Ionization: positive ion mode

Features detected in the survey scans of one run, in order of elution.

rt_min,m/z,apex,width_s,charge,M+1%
3.41,551.924,1.3e1,3,-,-
3.42,158.005,2.3e1,6,-,-
3.43,145.937,1.8e1,9,-,-
3.45,169.981,1.1e1,5,-,-
3.46,787.238,3.7e1,2,-,-
3.51,102.017,1.0e1,3,-,-
3.52,114.973,1.8e1,8,-,-
3.53,115.969,1.5e1,10,-,-
3.54,457.112,1.9e1,5,-,-
3.54,145.936,1.3e1,3,-,-
3.55,186.962,3.6e1,38,-,-
3.55,127.077,2.4e1,3,-,-
3.55,117.935,9.1e0,4,-,-
3.56,128.954,4.8e1,7,-,-
3.56,158.008,2.9e1,19,-,-
3.57,233.991,1.4e1,3,-,-
3.59,110.018,1.5e1,3,-,-
3.60,681.087,3.1e1,3,-,-
3.61,634.064,4.1e1,3,-,-
3.61,158.011,1.8e1,7,-,-
3.61,925.627,1.1e1,3,-,-
3.62,597.159,1.6e1,4,1,56
3.63,130.162,1.4e1,4,-,-
3.64,130.015,1.1e1,10,-,-
3.66,159.968,1.2e1,6,-,-
3.68,111.021,3.3e1,38,-,-
3.68,112.962,1.1e1,3,-,-
3.69,141.965,4.8e1,48,-,-
3.69,111.985,1.9e1,6,-,-
3.70,773.220,3.8e1,2,-,-
3.70,401.169,2.5e1,2,-,-
3.74,115.971,1.3e1,6,-,-
3.75,128.957,4.2e1,16,-,-
3.77,265.160,2.6e1,3,-,-
3.77,110.019,1.3e1,5,-,-
3.77,100.512,9.1e0,8,-,-
3.78,743.205,3.4e1,6,-,-
3.78,114.970,9.5e0,9,-,-
3.80,585.449,1.4e1,3,-,-
3.80,610.102,1.2e1,3,-,-
3.80,1214.221,4.7e1,3,1,100
3.80,607.607,4.1e1,7,-,-
3.80,338.552,3.4e1,7,-,-
3.80,614.152,2.8e1,7,-,-
3.80,1163.303,2.0e1,2,-,-
3.80,634.568,1.5e1,4,-,-
3.80,635.584,1.0e1,5,-,-
3.81,925.661,1.2e1,3,-,-
3.82,128.954,3.9e1,11,-,-
3.82,318.039,1.9e1,4,-,-
3.84,727.213,2.6e1,2,-,-
3.84,112.017,1.6e1,6,-,-
3.84,159.968,1.2e1,3,-,-
3.84,110.023,1.2e1,5,-,-
3.85,409.190,3.0e1,3,-,-
3.85,605.119,1.4e1,5,-,-
3.85,114.976,1.1e1,5,-,-
3.86,597.155,3.0e1,6,-,-
3.86,609.625,1.5e1,4,-,-
3.86,1795.388,1.2e1,4,-,-
3.86,635.075,4.8e1,4,-,-
3.86,158.005,2.5e1,8,-,-
3.86,620.099,1.5e1,5,-,-
3.86,112.959,1.2e1,4,-,-
3.86,632.074,1.1e1,3,-,-
3.87,600.622,2.1e1,3,2,72
3.87,595.148,1.7e1,4,-,-
3.88,599.605,2.6e1,3,-,-
3.88,100.508,1.0e1,5,-,-
3.89,233.089,4.9e1,3,-,-
3.89,1129.328,2.3e1,3,-,-
3.90,171.997,9.1e0,6,-,-
3.91,463.188,2.2e1,2,-,-
3.92,334.048,1.1e1,4,-,-
3.92,545.046,2.9e1,3,-,-
3.92,635.118,2.6e1,4,-,-
3.92,969.661,2.2e1,3,-,-
3.92,1245.280,1.4e1,3,-,-
3.93,633.144,4.2e1,4,1,44
3.93,442.129,1.9e1,4,-,-
3.94,516.157,1.3e1,2,-,-
3.95,114.970,1.0e1,6,-,-
3.97,128.954,3.7e1,4,-,-
3.97,110.018,1.2e1,6,-,-
3.97,422.165,4.1e1,3,-,-
3.97,154.992,1.3e1,5,-,-
3.99,158.007,2.3e1,9,-,-
3.99,112.963,1.3e1,6,-,-
3.99,171.994,9.5e0,5,-,-
4.00,110.021,1.5e1,7,-,-
4.00,169.980,1.1e1,9,-,-
4.00,117.939,1.0e1,6,-,-
4.01,337.059,2.7e1,4,-,-
4.01,114.976,1.1e1,5,-,-
4.02,111.022,3.4e1,8,-,-
4.02,442.135,3.4e1,2,-,-
4.02,111.988,1.6e1,9,-,-
4.02,100.511,1.0e1,3,-,-
4.03,112.020,1.4e1,10,-,-
4.04,432.288,3.8e1,3,-,-
4.04,115.971,1.2e1,6,-,-
4.06,664.078,3.4e1,3,-,-
4.07,587.142,2.9e1,2,-,-
4.07,433.118,1.6e1,3,-,-
4.08,956.143,3.2e1,4,-,-
4.08,130.014,1.1e1,4,-,-
4.08,475.276,1.0e1,3,-,-
4.08,701.101,2.5e1,3,-,-
4.09,612.178,3.6e1,5,1,39
4.09,361.067,1.3e1,4,-,-
4.12,447.101,2.7e1,5,-,-
4.12,840.101,1.5e1,3,-,-
4.12,154.998,1.4e1,5,-,-
4.12,549.036,1.3e1,3,-,-
4.13,548.041,2.4e1,3,-,-
4.13,481.112,2.1e1,3,-,-
4.14,691.991,1.0e1,3,-,-
4.15,117.934,9.1e0,5,-,-
4.16,619.081,5.0e1,3,-,-
4.16,330.560,2.9e1,4,-,-
4.16,310.041,2.5e1,2,-,-
4.16,610.264,2.4e1,9,-,-
4.16,659.119,1.8e1,4,-,-
4.16,900.660,1.7e1,3,2,100
4.17,664.077,4.7e1,5,-,-
4.17,591.612,3.0e1,2,-,-
4.17,592.618,2.6e1,3,-,-
4.17,610.277,2.6e1,6,-,-
4.17,957.154,1.0e1,2,-,-
4.17,114.973,9.1e0,4,-,-
4.18,587.149,4.3e1,4,-,-
4.19,181.053,2.3e1,3,-,-
4.19,186.965,3.2e1,4,-,-
4.19,159.108,2.1e1,6,-,-
4.20,611.163,4.7e1,8,-,-
4.21,757.231,2.2e1,6,-,-
4.22,597.187,3.8e1,3,-,-
4.23,128.955,4.4e1,8,-,-
4.23,112.960,1.4e1,5,-,-
4.23,159.971,1.4e1,4,-,-
4.23,169.985,1.3e1,4,-,-
4.24,476.309,3.2e1,3,-,-
4.24,145.938,1.2e1,12,-,-
4.24,115.966,1.1e1,3,-,-
4.24,100.509,1.0e1,5,-,-
4.24,130.009,9.3e0,5,-,-
4.24,102.016,1.3e1,5,-,-
4.26,581.164,1.0e1,4,-,-
4.28,633.134,2.6e1,4,-,-
4.28,648.588,2.1e1,3,-,-
4.29,597.568,3.8e1,4,-,-
4.29,536.239,1.6e1,5,-,-
4.30,325.049,2.9e1,4,-,-
4.30,529.052,2.9e1,3,-,-
4.30,945.662,2.2e1,5,-,-
4.30,528.035,1.7e1,3,-,-
4.30,154.989,1.3e1,6,-,-
4.30,598.920,1.3e1,3,-,-
4.30,597.411,4.2e1,4,-,-
4.31,666.217,1.3e1,3,-,-
4.31,171.999,1.1e1,8,-,-
4.32,141.963,3.9e1,44,-,-
4.32,279.176,1.6e1,3,-,-
4.34,111.987,1.4e1,3,-,-
4.35,159.968,1.2e1,7,-,-
4.35,112.965,1.6e1,5,-,-
4.36,611.175,2.8e1,5,-,-
4.38,472.035,1.8e1,4,-,-
4.38,110.018,1.3e1,4,-,-
4.39,197.085,4.3e1,3,-,-
4.39,406.062,2.9e1,3,-,-
4.39,115.969,1.3e1,12,-,-
4.40,567.159,1.6e1,3,-,-
4.40,773.211,1.0e1,3,-,-
4.41,771.211,3.7e1,4,-,-
4.41,1381.402,2.3e1,4,-,-
4.41,842.151,1.5e1,4,-,-
4.41,177.060,1.5e1,2,-,-
4.42,681.133,4.8e1,3,-,-
4.42,819.204,4.6e1,4,-,-
4.42,840.134,4.4e1,3,1,81
4.42,786.202,2.4e1,3,-,-
4.42,623.141,1.8e1,4,-,-
4.42,421.069,1.3e1,3,-,-
4.43,785.205,2.3e1,4,-,-
4.43,340.054,2.1e1,3,2,38
4.44,219.108,2.0e1,2,-,-
4.45,579.183,3.3e1,4,-,-
4.45,112.959,1.4e1,3,-,-
4.46,577.152,2.2e1,4,-,-
4.46,158.008,2.8e1,34,-,-
4.48,139.990,9.1e0,20,-,-
4.50,737.412,1.4e1,2,-,-
4.50,612.171,1.1e1,5,-,-
4.51,186.961,4.0e1,26,-,-
4.51,771.240,2.8e1,2,-,-
4.51,145.932,1.6e1,5,-,-
4.52,801.230,3.8e1,3,-,-
4.52,112.018,2.2e1,9,-,-
4.52,655.127,1.3e1,3,-,-
